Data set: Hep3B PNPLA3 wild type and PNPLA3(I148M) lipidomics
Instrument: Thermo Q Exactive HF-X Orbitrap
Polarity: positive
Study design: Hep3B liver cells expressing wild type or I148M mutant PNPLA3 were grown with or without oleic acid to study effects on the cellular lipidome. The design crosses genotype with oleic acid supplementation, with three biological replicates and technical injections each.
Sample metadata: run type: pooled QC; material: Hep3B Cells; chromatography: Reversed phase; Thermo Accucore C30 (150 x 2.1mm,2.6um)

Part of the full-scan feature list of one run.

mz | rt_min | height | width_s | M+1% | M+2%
682.4806 | 9.55 | 5.7e5 | 7 | - | -
748.5526 | 9.56 | 1.5e6 | 34 | - | -
700.5267 | 9.58 | 9.3e5 | 14 | - | -
750.5067 | 9.59 | 3.1e6 | 9 | 53 | -
608.4641 | 9.59 | 1.7e6 | 13 | 41 | -
677.5587 | 9.62 | 3.1e6 | 13 | 47 | -
566.4180 | 9.62 | 1.9e6 | 8 | 35 | -
830.4978 | 9.62 | 1.5e6 | 8 | 50 | -
734.4713 | 9.62 | 5.5e5 | 5 | - | -
724.7999 | 9.64 | 7.1e5 | 13 | - | -
820.5086 | 9.64 | 6.0e5 | 16 | 57 | -
730.5964 | 9.65 | 2.1e6 | 6 | - | -
730.6143 | 9.65 | 1.7e6 | 27 | - | -
227.0701 | 9.65 | 9.0e5 | 229 | - | -
730.6368 | 9.65 | 6.5e5 | 16 | - | -
688.4909 | 9.67 | 7.6e6 | 8 | 42 | 11
768.4928 | 9.67 | 1.9e6 | 20 | - | -
547.4714 | 9.67 | 8.3e5 | 11 | 48 | -
857.5133 | 9.67 | 7.7e5 | 16 | - | -
888.4952 | 9.67 | 5.5e5 | 12 | - | -
742.5375 | 9.68 | 2.6e6 | 41 | - | -
784.5664 | 9.68 | 5.6e5 | 13 | - | -
924.2693 | 9.71 | 2.4e6 | 5 | 73 | 56
774.5716 | 9.71 | 1.7e6 | 27 | 48 | -
736.3423 | 9.73 | 1.2e6 | 22 | - | -
818.5078 | 9.73 | 1.1e6 | 14 | 42 | -
743.5403 | 9.73 | 1.1e6 | 38 | - | -
769.4974 | 9.73 | 8.7e5 | 23 | 42 | -
736.5465 | 9.73 | 7.6e5 | 16 | - | -
774.2187 | 9.73 | 6.0e5 | 13 | - | -
725.7926 | 9.73 | 5.6e5 | 18 | - | -
728.5216 | 9.74 | 6.2e6 | 70 | 48 | -
1040.6729 | 9.74 | 1.4e6 | 7 | 55 | -
726.5431 | 9.74 | 1.1e6 | 11 | 32 | -
708.5537 | 9.74 | 8.4e5 | 11 | 32 | -
734.5507 | 9.74 | 7.7e5 | 27 | - | -
856.5108 | 9.74 | 7.5e5 | 10 | - | -
799.5699 | 9.74 | 5.5e5 | 9 | - | -
881.5144 | 9.76 | 3.4e6 | 6 | 47 | 15
1227.7567 | 9.76 | 3.2e6 | 8 | 84 | 37
1597.0311 | 9.76 | 7.8e5 | 5 | 120 | -
780.4696 | 9.76 | 7.8e5 | 10 | - | -
812.5435 | 9.76 | 6.3e5 | 6 | - | -
1735.0845 | 9.76 | 5.8e5 | 4 | - | -
897.4824 | 9.76 | 5.7e5 | 5 | 64 | -
788.5220 | 9.77 | 3.9e6 | 9 | 51 | -
1244.7819 | 9.77 | 1.7e6 | 7 | 67 | 28
721.5857 | 9.77 | 1.1e6 | 12 | 51 | -
750.5629 | 9.79 | 2.1e6 | 11 | - | -
1249.7388 | 9.79 | 1.9e6 | 8 | 79 | 29
760.4857 | 9.79 | 1.6e6 | 8 | 58 | -
523.4719 | 9.79 | 1.0e6 | 7 | 42 | -
1461.0707 | 9.79 | 6.8e5 | 17 | - | -
690.5048 | 9.79 | 6.2e5 | 11 | - | -
1589.0623 | 9.79 | 5.6e5 | 11 | 132 | -
1468.0364 | 9.80 | 7.7e5 | 8 | 96 | 55
850.5967 | 9.80 | 5.8e5 | 40 | - | -
597.4876 | 9.82 | 2.6e6 | 8 | 44 | -
1623.0520 | 9.82 | 1.0e6 | 6 | 93 | 56
731.6177 | 9.82 | 8.3e5 | 27 | - | -
711.5404 | 9.83 | 6.2e6 | 11 | 44 | -
733.5469 | 9.83 | 5.7e6 | 29 | - | -
339.2890 | 9.83 | 4.5e6 | 13 | 25 | -
751.5678 | 9.83 | 1.1e6 | 11 | - | -
363.2889 | 9.83 | 8.7e5 | 13 | - | -
766.5948 | 9.83 | 7.7e5 | 20 | - | -
856.5846 | 9.85 | 7.2e6 | 13 | 59 | 17
840.5738 | 9.85 | 3.5e6 | 11 | 53 | 16
387.2888 | 9.85 | 1.8e6 | 7 | 25 | -
816.5732 | 9.85 | 1.7e6 | 12 | 55 | -
823.5478 | 9.85 | 1.1e6 | 6 | 49 | -
325.2734 | 9.85 | 1.0e6 | 15 | - | -
1616.0818 | 9.85 | 8.0e5 | 11 | 56 | -
923.4963 | 9.86 | 1.0e6 | 11 | - | -
826.5946 | 9.86 | 7.8e5 | 22 | 51 | -
852.5594 | 9.88 | 3.3e6 | 9 | 47 | -
214.4441 | 9.88 | 9.6e5 | 12 | - | -
838.5571 | 9.88 | 8.7e5 | 9 | 52 | -
907.5303 | 9.89 | 6.1e6 | 9 | 49 | 21
1787.1182 | 9.89 | 2.2e6 | 6 | 103 | 69
1615.0790 | 9.89 | 1.0e6 | 10 | - | -
929.5120 | 9.89 | 9.5e5 | 9 | 56 | -
1770.0950 | 9.89 | 7.1e5 | 4 | 108 | -
1619.0391 | 9.89 | 6.2e5 | 6 | 78 | 70
930.6022 | 9.89 | 5.5e5 | 12 | - | -
800.5895 | 9.91 | 7.7e5 | 13 | - | -
924.5008 | 9.91 | 6.6e5 | 10 | - | -
1670.0566 | 9.92 | 7.2e5 | 4 | - | -
550.4911 | 9.94 | 2.7e6 | 15 | 21 | -
756.4746 | 9.94 | 8.6e5 | 13 | - | -
756.6157 | 9.94 | 6.4e5 | 7 | - | -
880.5842 | 9.95 | 6.9e5 | 14 | 30 | -
806.4956 | 9.97 | 1.3e6 | 9 | 54 | -
814.5360 | 9.97 | 1.2e6 | 8 | - | -
721.5024 | 9.97 | 1.1e6 | 13 | 34 | -
549.4873 | 9.98 | 6.6e6 | 16 | - | -
738.5334 | 9.98 | 1.2e6 | 5 | - | -
911.5642 | 9.98 | 5.7e5 | 7 | 60 | -
928.5915 | 10.00 | 1.7e6 | 9 | 58 | -
651.5345 | 10.00 | 1.4e6 | 8 | 43 | -
214.4477 | 10.00 | 6.7e5 | 13 | - | -
778.5352 | 10.01 | 7.5e6 | 15 | 48 | -
759.5619 | 10.01 | 2.5e6 | 39 | - | -
719.5706 | 10.01 | 2.5e6 | 9 | 44 | -
720.4952 | 10.01 | 1.1e6 | 7 | - | -
756.4883 | 10.01 | 8.9e5 | 9 | - | -
722.5325 | 10.03 | 8.3e5 | 13 | - | -
573.4876 | 10.03 | 8.2e5 | 7 | 47 | -
794.5074 | 10.03 | 6.1e5 | 13 | - | -
722.5700 | 10.04 | 1.1e6 | 15 | - | -
878.5746 | 10.06 | 3.0e6 | 7 | 52 | -
601.5182 | 10.06 | 2.6e6 | 8 | 44 | -
861.5472 | 10.06 | 1.1e6 | 8 | 53 | -
818.5690 | 10.07 | 7.2e6 | 12 | 59 | 15
750.5072 | 10.07 | 5.7e6 | 7 | 45 | -
715.5737 | 10.07 | 3.9e6 | 13 | 48 | -
702.5354 | 10.07 | 1.1e6 | 83 | - | -
832.5110 | 10.09 | 1.3e6 | 7 | 59 | -
575.5031 | 10.10 | 5.0e6 | 30 | 43 | -
824.5913 | 10.10 | 3.0e6 | 13 | - | -
803.0373 | 10.10 | 1.5e6 | 10 | - | -
780.3956 | 10.10 | 8.4e5 | 9 | - | -
686.5566 | 10.10 | 8.0e5 | 7 | - | -
1472.0677 | 10.10 | 5.9e5 | 4 | - | -
704.4849 | 10.10 | 5.7e5 | 4 | - | -
731.5803 | 10.10 | 5.7e5 | 4 | - | -
780.6865 | 10.12 | 1.2e6 | 9 | - | -
870.5229 | 10.12 | 1.1e6 | 12 | 51 | -
1510.0825 | 10.12 | 1.1e6 | 10 | 108 | 56
1590.0713 | 10.12 | 1.1e6 | 6 | 79 | -
1582.0842 | 10.12 | 1.0e6 | 12 | - | -
747.5175 | 10.12 | 9.2e5 | 20 | - | -
1560.0999 | 10.13 | 5.5e6 | 9 | 94 | 54
780.9440 | 10.13 | 1.1e6 | 12 | 90 | -
799.5286 | 10.13 | 9.7e5 | 8 | 80 | -
1193.3131 | 10.13 | 7.2e5 | 7 | - | -
825.5940 | 10.15 | 1.7e6 | 12 | - | -
883.6034 | 10.15 | 1.4e6 | 14 | - | -
1192.8057 | 10.15 | 1.3e6 | 6 | - | -
409.7538 | 10.15 | 9.9e5 | 12 | - | -
818.5087 | 10.16 | 4.6e6 | 13 | 52 | 21
836.5448 | 10.16 | 3.4e6 | 11 | 47 | 16
791.5424 | 10.16 | 1.4e6 | 15 | 106 | -
780.1432 | 10.16 | 1.1e6 | 5 | - | -
1498.0833 | 10.16 | 1.1e6 | 8 | - | -
1583.0833 | 10.16 | 9.9e5 | 10 | - | -
717.5813 | 10.16 | 6.1e5 | 12 | - | -
780.6188 | 10.18 | 4.3e6 | 12 | 42 | -
1041.7023 | 10.18 | 3.4e6 | 7 | 56 | 26
1046.6581 | 10.18 | 3.2e6 | 9 | 64 | 24
1006.6685 | 10.18 | 1.8e6 | 8 | 60 | -
520.5085 | 10.18 | 1.6e6 | 9 | 36 | -
1536.0990 | 10.18 | 1.3e6 | 15 | 81 | -
786.5598 | 10.18 | 7.7e5 | 9 | - | -
780.4199 | 10.19 | 8.7e5 | 12 | - | -
805.0526 | 10.19 | 7.1e5 | 5 | - | -
815.5424 | 10.19 | 6.3e5 | 6 | 121 | -
822.5239 | 10.19 | 5.9e5 | 12 | - | -
1586.1156 | 10.21 | 2.5e6 | 9 | 88 | 54
774.2202 | 10.21 | 2.3e6 | 12 | - | -
786.9671 | 10.21 | 2.2e6 | 13 | - | -
775.2104 | 10.21 | 1.2e6 | 13 | - | -
787.9813 | 10.21 | 1.1e6 | 13 | - | -
1499.0887 | 10.21 | 1.1e6 | 12 | - | -
844.5262 | 10.22 | 1.7e6 | 11 | - | -
799.9168 | 10.22 | 1.1e6 | 16 | - | -
813.3041 | 10.22 | 1.0e6 | 6 | - | -
835.5884 | 10.22 | 7.5e5 | 13 | - | -
814.5586 | 10.24 | 1.3e6 | 9 | - | -
214.4484 | 10.24 | 1.1e6 | 9 | - | -
850.6054 | 10.24 | 1.0e6 | 16 | - | -
807.4842 | 10.24 | 9.5e5 | 9 | - | -
524.5037 | 10.24 | 9.3e5 | 7 | - | -
852.5577 | 10.24 | 6.1e5 | 7 | - | -
1612.1292 | 10.25 | 7.7e5 | 5 | 84 | -
1496.0610 | 10.25 | 7.6e5 | 7 | - | -
601.4723 | 10.25 | 6.0e5 | 7 | - | -
1518.0523 | 10.26 | 4.9e6 | 7 | 72 | 51
786.5306 | 10.26 | 2.9e6 | 7 | 43 | -
824.5458 | 10.26 | 9.0e5 | 10 | - | -
890.5755 | 10.26 | 7.2e5 | 4 | - | -
831.5777 | 10.26 | 6.8e5 | 7 | - | -
389.3049 | 10.26 | 5.9e5 | 8 | - | -
760.4863 | 10.28 | 3.5e6 | 7 | 75 | -
570.5466 | 10.28 | 3.2e6 | 6 | 41 | -
847.6012 | 10.28 | 2.2e6 | 6 | 47 | -
842.5883 | 10.28 | 1.8e6 | 7 | 44 | -
1541.0491 | 10.28 | 8.9e5 | 16 | - | -
1468.0381 | 10.28 | 6.5e5 | 5 | 106 | -
1476.0049 | 10.30 | 4.2e6 | 5 | 76 | 33
1544.0690 | 10.30 | 3.6e6 | 12 | 108 | 56
840.5759 | 10.30 | 2.6e6 | 6 | 59 | -
806.4805 | 10.30 | 1.8e6 | 13 | - | -
341.3050 | 10.30 | 1.7e6 | 6 | - | -
385.2734 | 10.30 | 1.5e6 | 7 | 31 | -
806.4979 | 10.30 | 1.4e6 | 7 | - | -
1494.0538 | 10.30 | 1.3e6 | 10 | 82 | -
845.5291 | 10.30 | 9.7e5 | 13 | - | -
1456.0371 | 10.30 | 9.5e5 | 7 | 114 | -
732.6814 | 10.30 | 7.0e5 | 8 | - | -
1502.0215 | 10.31 | 3.0e6 | 7 | 109 | 67
664.5265 | 10.31 | 2.4e6 | 19 | 64 | -
823.5473 | 10.31 | 1.0e6 | 5 | - | -
771.5634 | 10.31 | 8.9e5 | 10 | - | -
1570.0858 | 10.32 | 1.7e6 | 10 | 103 | -
866.5899 | 10.32 | 1.6e6 | 8 | 58 | -
676.4903 | 10.32 | 1.6e6 | 9 | 50 | -
367.3205 | 10.32 | 8.4e5 | 8 | - | -
762.5062 | 10.32 | 7.8e5 | 16 | - | -
719.5030 | 10.32 | 6.3e5 | 13 | - | -
246.1010 | 10.32 | 6.2e5 | 47 | - | -
750.5343 | 10.34 | 2.0e6 | 10 | 29 | -
658.5966 | 10.34 | 6.4e5 | 21 | - | -
601.5185 | 10.35 | 6.6e6 | 8 | 40 | -
878.5742 | 10.35 | 5.8e6 | 6 | 45 | -
1482.0521 | 10.35 | 1.1e6 | 11 | 94 | 65
1508.0671 | 10.35 | 9.0e5 | 13 | - | -
384.3255 | 10.35 | 6.8e5 | 18 | - | -
766.5602 | 10.37 | 7.0e6 | 12 | 51 | -
861.5467 | 10.37 | 2.1e6 | 6 | 68 | -
758.3830 | 10.37 | 9.9e5 | 8 | - | -
718.6115 | 10.37 | 7.3e5 | 6 | - | -
1550.0210 | 10.37 | 6.3e5 | 4 | 81 | -
369.3509 | 10.37 | 6.2e5 | 15 | - | -
1528.0372 | 10.38 | 5.7e6 | 6 | 98 | 51
749.5323 | 10.38 | 4.6e6 | 12 | - | -
1521.0695 | 10.38 | 1.4e6 | 17 | 64 | -
1513.0452 | 10.38 | 1.3e6 | 8 | 92 | 65
574.4463 | 10.38 | 6.9e5 | 7 | - | -
577.5119 | 10.38 | 6.2e5 | 31 | - | -
786.5008 | 10.40 | 5.8e6 | 8 | 48 | 16
668.6168 | 10.40 | 5.2e6 | 15 | 29 | -
707.6054 | 10.40 | 3.6e6 | 14 | 46 | 13
771.5154 | 10.40 | 1.1e6 | 14 | - | -
1547.0803 | 10.40 | 1.0e6 | 13 | - | -
802.4721 | 10.40 | 8.4e5 | 7 | - | -
1509.0703 | 10.40 | 7.1e5 | 6 | - | -
696.4960 | 10.40 | 7.0e5 | 5 | - | -
728.6743 | 10.40 | 6.6e5 | 14 | - | -
452.3943 | 10.40 | 6.6e5 | 25 | - | -
822.5272 | 10.41 | 2.7e6 | 9 | 62 | -
1539.0604 | 10.41 | 2.3e6 | 9 | 99 | 69
770.7365 | 10.41 | 1.0e6 | 9 | - | -
1050.6943 | 10.41 | 8.8e5 | 12 | 69 | -
386.3411 | 10.41 | 6.8e5 | 15 | - | -
1649.0644 | 10.41 | 6.7e5 | 5 | - | -
1651.0739 | 10.41 | 5.6e5 | 5 | - | -
709.6903 | 10.41 | 5.5e5 | 9 | - | -
702.6509 | 10.43 | 7.0e6 | 14 | - | -
885.5486 | 10.43 | 3.5e6 | 6 | 58 | -
691.5735 | 10.43 | 1.3e6 | 12 | 46 | -
726.5062 | 10.44 | 4.6e6 | 8 | 44 | -
492.4771 | 10.44 | 3.8e6 | 7 | 46 | -
510.4878 | 10.44 | 2.9e6 | 8 | 36 | -
532.4699 | 10.44 | 1.8e6 | 7 | 35 | -
734.5329 | 10.44 | 1.1e6 | 11 | - | -
698.5556 | 10.44 | 8.5e5 | 10 | 48 | -
907.5299 | 10.44 | 8.4e5 | 4 | - | -
526.4825 | 10.44 | 6.3e5 | 8 | - | -
790.5612 | 10.44 | 6.0e5 | 7 | - | -
849.5483 | 10.44 | 5.8e5 | 7 | - | -
702.5062 | 10.46 | 3.2e6 | 8 | - | -
688.6334 | 10.46 | 1.3e6 | 14 | - | -
716.5679 | 10.46 | 1.0e6 | 6 | 34 | -
752.5581 | 10.46 | 6.8e5 | 23 | - | -
738.5450 | 10.46 | 6.4e5 | 6 | - | -
729.6612 | 10.47 | 4.6e6 | 13 | 46 | -
882.6004 | 10.47 | 2.0e6 | 12 | - | -
928.5914 | 10.47 | 1.1e6 | 9 | 48 | -
1556.0961 | 10.47 | 6.8e5 | 16 | - | -
731.6858 | 10.47 | 6.0e5 | 12 | - | -
862.6247 | 10.49 | 3.9e6 | 9 | 49 | 18
816.5493 | 10.49 | 1.4e6 | 12 | 52 | -
884.6073 | 10.49 | 1.3e6 | 9 | - | -
727.6699 | 10.49 | 1.1e6 | 12 | - | -
909.5442 | 10.49 | 8.1e5 | 7 | 56 | -
647.6454 | 10.49 | 7.6e5 | 11 | 49 | -
589.5182 | 10.49 | 7.2e5 | 9 | - | -
746.6598 | 10.49 | 6.8e5 | 12 | - | -
627.5341 | 10.50 | 7.7e6 | 8 | 43 | 14
750.5648 | 10.50 | 4.0e6 | 11 | 44 | -
887.5626 | 10.50 | 3.2e6 | 9 | 54 | -
755.5574 | 10.50 | 3.2e6 | 7 | - | -
813.4968 | 10.50 | 1.2e6 | 8 | - | -
651.5345 | 10.50 | 1.0e6 | 10 | - | -
800.5896 | 10.50 | 6.6e5 | 4 | - | -
854.5663 | 10.50 | 6.3e5 | 7 | - | -
723.5727 | 10.50 | 5.7e5 | 15 | - | -
834.5845 | 10.52 | 3.2e6 | 13 | - | -
1555.0902 | 10.52 | 7.0e5 | 13 | - | -
859.6033 | 10.52 | 6.7e5 | 10 | - | -
868.6071 | 10.52 | 6.1e5 | 7 | - | -
797.5302 | 10.53 | 6.7e6 | 11 | 49 | 15
1567.1175 | 10.53 | 1.6e6 | 10 | 96 | 69
690.5404 | 10.53 | 1.5e6 | 13 | 46 | -
1519.0928 | 10.53 | 9.1e5 | 7 | - | -
1531.0956 | 10.53 | 8.8e5 | 8 | 95 | -
790.5378 | 10.55 | 1.7e6 | 11 | 48 | -
265.2524 | 10.55 | 8.1e5 | 14 | - | -
603.5342 | 10.56 | 2.3e6 | 11 | 40 | -
748.5110 | 10.56 | 2.2e6 | 14 | 56 | -
1478.1153 | 10.58 | 6.0e6 | 6 | 92 | 47
1500.0978 | 10.58 | 2.3e6 | 6 | 71 | 40
873.5497 | 10.58 | 2.1e6 | 5 | 47 | -
703.4403 | 10.58 | 1.5e6 | 11 | - | -
890.5749 | 10.59 | 5.4e6 | 6 | 49 | 21
613.5190 | 10.59 | 4.4e6 | 6 | 42 | -
916.5898 | 10.59 | 1.1e6 | 8 | - | -
1455.0903 | 10.59 | 1.0e6 | 6 | 103 | -
611.5024 | 10.59 | 8.5e5 | 5 | - | -
740.5580 | 10.59 | 8.1e5 | 11 | - | -
741.5265 | 10.61 | 6.3e6 | 22 | 30 | 13
703.6889 | 10.61 | 2.1e6 | 8 | - | -
703.4202 | 10.61 | 1.7e6 | 6 | - | -
639.5327 | 10.61 | 1.0e6 | 7 | - | -
1448.1259 | 10.62 | 1.6e6 | 7 | - | -
1485.1339 | 10.62 | 1.3e6 | 7 | - | -
391.7774 | 10.62 | 1.2e6 | 11 | - | -
704.9202 | 10.62 | 9.7e5 | 8 | - | -
1422.1063 | 10.62 | 8.3e5 | 4 | - | -
599.5030 | 10.62 | 7.2e5 | 11 | - | -
709.0611 | 10.64 | 7.1e6 | 8 | - | -
698.1515 | 10.64 | 7.1e6 | 8 | - | -
685.5673 | 10.64 | 3.7e6 | 10 | - | -
710.0754 | 10.64 | 3.2e6 | 10 | - | -
699.1430 | 10.64 | 3.1e6 | 8 | - | -
703.9325 | 10.64 | 1.9e6 | 9 | - | -
1433.1057 | 10.64 | 1.8e6 | 7 | 75 | -
709.5833 | 10.64 | 1.1e6 | 17 | - | -
1076.8414 | 10.64 | 1.1e6 | 8 | 148 | -
711.0897 | 10.64 | 9.4e5 | 4 | - | -
1490.0899 | 10.64 | 6.4e5 | 5 | - | -
1428.1237 | 10.65 | 3.7e6 | 7 | 117 | 52
722.5470 | 10.65 | 1.9e6 | 9 | 87 | -
715.0593 | 10.65 | 1.0e6 | 6 | - | -
1065.8485 | 10.65 | 1.0e6 | 7 | 102 | -
703.8995 | 10.65 | 9.8e5 | 11 | - | -
1444.1029 | 10.65 | 8.4e5 | 4 | - | -
1445.1269 | 10.66 | 4.5e6 | 6 | 94 | 53
1459.1206 | 10.66 | 1.8e6 | 10 | 73 | 58
1467.1027 | 10.66 | 1.4e6 | 6 | 106 | 91
810.5289 | 10.68 | 7.1e6 | 10 | 51 | -
742.5622 | 10.68 | 6.3e6 | 7 | 51 | -
569.5416 | 10.68 | 3.8e6 | 7 | - | -
707.5842 | 10.68 | 3.2e6 | 11 | - | -
793.5412 | 10.68 | 9.0e5 | 5 | - | -
376.3952 | 10.70 | 3.7e6 | 4 | - | -
703.2343 | 10.70 | 2.1e6 | 12 | - | -
563.5038 | 10.70 | 1.9e6 | 6 | 46 | -
686.5693 | 10.70 | 1.7e6 | 10 | - | -
1548.1201 | 10.70 | 1.6e6 | 5 | - | -
715.5094 | 10.70 | 1.6e6 | 10 | - | -
1531.1193 | 10.70 | 8.7e5 | 5 | - | -
812.5434 | 10.71 | 7.3e6 | 7 | 45 | 18
1509.1371 | 10.71 | 6.8e6 | 6 | 86 | 55
667.6137 | 10.71 | 5.3e6 | 12 | 44 | 15
661.5287 | 10.71 | 3.6e6 | 4 | 33 | -
729.6617 | 10.71 | 3.0e6 | 4 | 30 | -
214.4439 | 10.71 | 2.3e6 | 5 | - | -
836.5438 | 10.71 | 2.0e6 | 9 | - | -
716.5548 | 10.71 | 1.5e6 | 6 | - | -
766.5704 | 10.71 | 1.2e6 | 4 | - | -
665.6553 | 10.72 | 6.2e6 | 6 | - | -
776.5819 | 10.72 | 3.9e6 | 8 | 46 | -
702.6518 | 10.72 | 3.6e6 | 11 | - | -
844.5260 | 10.72 | 3.5e6 | 7 | 48 | -
558.4851 | 10.72 | 2.0e6 | 4 | - | -
818.5903 | 10.72 | 1.3e6 | 13 | - | -
365.3050 | 10.72 | 1.2e6 | 14 | - | -
201.8896 | 10.72 | 8.4e5 | 6 | - | -
672.5234 | 10.72 | 6.7e5 | 4 | - | -
799.9194 | 10.74 | 2.9e6 | 7 | - | -
813.3043 | 10.74 | 2.9e6 | 6 | - | -
745.6560 | 10.74 | 1.9e6 | 8 | - | -
1562.1157 | 10.74 | 1.8e6 | 5 | 83 | -
800.9075 | 10.74 | 1.6e6 | 9 | - | -
814.3220 | 10.74 | 1.5e6 | 6 | - | -
850.6052 | 10.74 | 1.4e6 | 4 | - | -
1589.1352 | 10.74 | 1.2e6 | 10 | - | -
201.6437 | 10.74 | 1.1e6 | 11 | - | -
1537.0978 | 10.74 | 1.0e6 | 7 | - | -
201.8944 | 10.74 | 8.3e5 | 8 | - | -
1638.1476 | 10.75 | 2.9e6 | 8 | 89 | 50
908.6157 | 10.75 | 2.8e6 | 8 | 52 | -
201.6385 | 10.75 | 1.2e6 | 11 | - | -
1409.1043 | 10.77 | 3.9e6 | 7 | 71 | -
1516.1165 | 10.77 | 1.2e6 | 7 | - | -
798.5287 | 10.79 | 2.3e6 | 9 | 50 | -
760.6282 | 10.80 | 5.1e6 | 8 | 49 | -
1444.1765 | 10.81 | 2.2e6 | 9 | 69 | -
706.1979 | 10.81 | 1.8e6 | 11 | - | -
737.6396 | 10.83 | 7.1e6 | 8 | - | -
858.5989 | 10.83 | 2.8e6 | 11 | 60 | -
1486.0829 | 10.83 | 9.5e5 | 7 | 124 | -
854.5663 | 10.84 | 7.5e6 | 11 | 59 | 20
712.0542 | 10.84 | 5.6e6 | 5 | - | -
744.4961 | 10.84 | 5.4e6 | 10 | 36 | -
701.0832 | 10.84 | 5.2e6 | 11 | - | -
712.5451 | 10.84 | 2.3e6 | 6 | - | -
713.0709 | 10.84 | 2.2e6 | 9 | - | -
